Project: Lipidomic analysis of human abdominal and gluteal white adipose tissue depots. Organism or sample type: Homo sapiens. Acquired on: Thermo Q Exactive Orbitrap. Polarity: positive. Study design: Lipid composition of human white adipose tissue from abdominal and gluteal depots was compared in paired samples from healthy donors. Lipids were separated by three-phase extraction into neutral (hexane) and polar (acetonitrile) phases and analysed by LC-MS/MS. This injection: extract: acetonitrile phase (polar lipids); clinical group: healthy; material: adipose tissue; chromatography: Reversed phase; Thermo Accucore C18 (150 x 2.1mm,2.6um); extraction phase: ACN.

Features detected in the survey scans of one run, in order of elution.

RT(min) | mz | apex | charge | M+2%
0.23 | 284.170 | 2.0e4 | - | -
0.27 | 541.452 | 1.8e4 | - | -
0.32 | 628.499 | 2.4e4 | - | -
0.41 | 378.359 | 2.3e4 | - | -
0.41 | 486.381 | 2.2e4 | - | -
0.41 | 299.351 | 2.0e4 | - | -
0.50 | 313.201 | 2.5e4 | - | -
0.50 | 319.225 | 2.4e4 | - | -
0.50 | 515.893 | 2.3e4 | - | -
0.50 | 280.213 | 2.0e4 | - | -
0.59 | 269.139 | 2.1e4 | - | -
0.59 | 364.811 | 2.1e4 | - | -
0.59 | 262.926 | 2.0e4 | - | -
0.59 | 592.374 | 1.8e4 | - | -
0.63 | 437.816 | 2.5e4 | - | -
0.63 | 295.191 | 2.5e4 | - | -
0.63 | 332.949 | 2.4e4 | - | -
0.63 | 463.082 | 2.0e4 | - | -
0.76 | 352.898 | 5.4e5 | - | -
0.76 | 374.254 | 5.0e5 | - | -
0.76 | 327.202 | 3.8e5 | - | -
0.76 | 294.939 | 3.3e5 | - | -
0.81 | 430.915 | 5.7e5 | 3 | -
0.81 | 420.886 | 5.5e5 | - | -
0.81 | 498.902 | 4.3e5 | - | -
0.81 | 286.202 | 4.3e5 | - | -
0.81 | 566.890 | 3.2e5 | - | -
0.81 | 488.874 | 3.0e5 | - | -
0.85 | 318.153 | 5.1e5 | - | -
0.85 | 429.237 | 3.6e5 | - | -
0.85 | 282.168 | 3.1e5 | - | -
0.85 | 296.186 | 2.4e5 | - | -
0.85 | 474.345 | 2.4e5 | - | -
0.85 | 857.465 | 1.8e5 | - | -
0.85 | 287.148 | 1.4e5 | - | -
0.89 | 838.544 | 5.3e5 | 1 | -
0.89 | 309.228 | 5.0e5 | - | -
0.89 | 314.233 | 3.9e5 | - | -
0.89 | 358.259 | 3.5e5 | - | -
0.89 | 285.168 | 2.2e5 | - | -
0.89 | 304.266 | 2.2e5 | - | -
0.89 | 255.159 | 1.9e5 | - | -
0.89 | 315.179 | 1.9e5 | - | -
0.94 | 299.111 | 5.4e5 | - | -
0.94 | 281.174 | 2.2e5 | - | -
0.94 | 312.253 | 2.1e5 | - | -
0.94 | 306.244 | 1.1e5 | - | -
0.94 | 295.153 | 1.1e5 | - | -
0.94 | 309.168 | 1.1e5 | - | -
0.94 | 425.216 | 6.9e4 | - | -
0.98 | 463.802 | 5.7e5 | 2 | -
0.98 | 491.797 | 3.1e5 | - | -
0.98 | 306.264 | 2.7e5 | - | -
0.98 | 295.196 | 2.5e5 | - | -
0.98 | 332.872 | 2.3e5 | 3 | -
0.98 | 570.826 | 1.9e5 | - | -
0.98 | 478.354 | 1.6e5 | - | -
0.98 | 263.163 | 1.4e5 | - | -
0.98 | 269.175 | 1.4e5 | - | -
0.98 | 342.101 | 1.3e5 | - | -
1.03 | 253.180 | 4.9e5 | - | -
1.03 | 513.810 | 3.2e5 | - | -
1.03 | 456.794 | 2.8e5 | 2 | -
1.03 | 316.248 | 2.6e5 | - | -
1.03 | 298.238 | 2.5e5 | - | -
1.03 | 280.186 | 2.1e5 | 3 | -
1.03 | 423.200 | 1.9e5 | - | -
1.03 | 297.206 | 1.9e5 | - | -
1.03 | 265.180 | 1.8e5 | - | -
1.03 | 412.768 | 1.8e5 | - | -
1.03 | 299.184 | 1.8e5 | - | -
1.03 | 300.217 | 1.6e5 | - | -
1.03 | 271.191 | 1.6e5 | - | -
1.03 | 293.174 | 1.3e5 | - | -
1.03 | 372.275 | 1.3e5 | - | -
1.07 | 255.196 | 5.5e5 | - | -
1.07 | 483.342 | 5.5e5 | 1 | -
1.07 | 453.347 | 4.9e5 | - | -
1.07 | 277.178 | 4.8e5 | - | -
1.07 | 256.851 | 4.8e5 | - | -
1.07 | 300.254 | 4.6e5 | - | -
1.07 | 277.144 | 4.0e5 | - | -
1.07 | 330.264 | 2.9e5 | - | -
1.07 | 281.211 | 2.8e5 | - | -
1.07 | 362.866 | 2.7e5 | - | -
1.07 | 311.222 | 2.7e5 | - | -
1.07 | 313.238 | 2.7e5 | - | -
1.07 | 266.174 | 2.1e5 | - | -
1.07 | 342.264 | 2.0e5 | - | -
1.07 | 768.538 | 1.8e5 | - | -
1.07 | 356.280 | 1.7e5 | - | -
1.07 | 285.206 | 1.7e5 | - | -
1.07 | 294.879 | 1.7e5 | - | -
1.07 | 279.195 | 1.3e5 | - | -
1.07 | 323.222 | 1.3e5 | - | -
1.07 | 335.221 | 1.2e5 | - | -
1.12 | 417.302 | 5.2e5 | 2 | -
1.12 | 360.328 | 5.2e5 | - | -
1.12 | 391.354 | 4.6e5 | - | -
1.12 | 520.818 | 4.0e5 | 2 | -
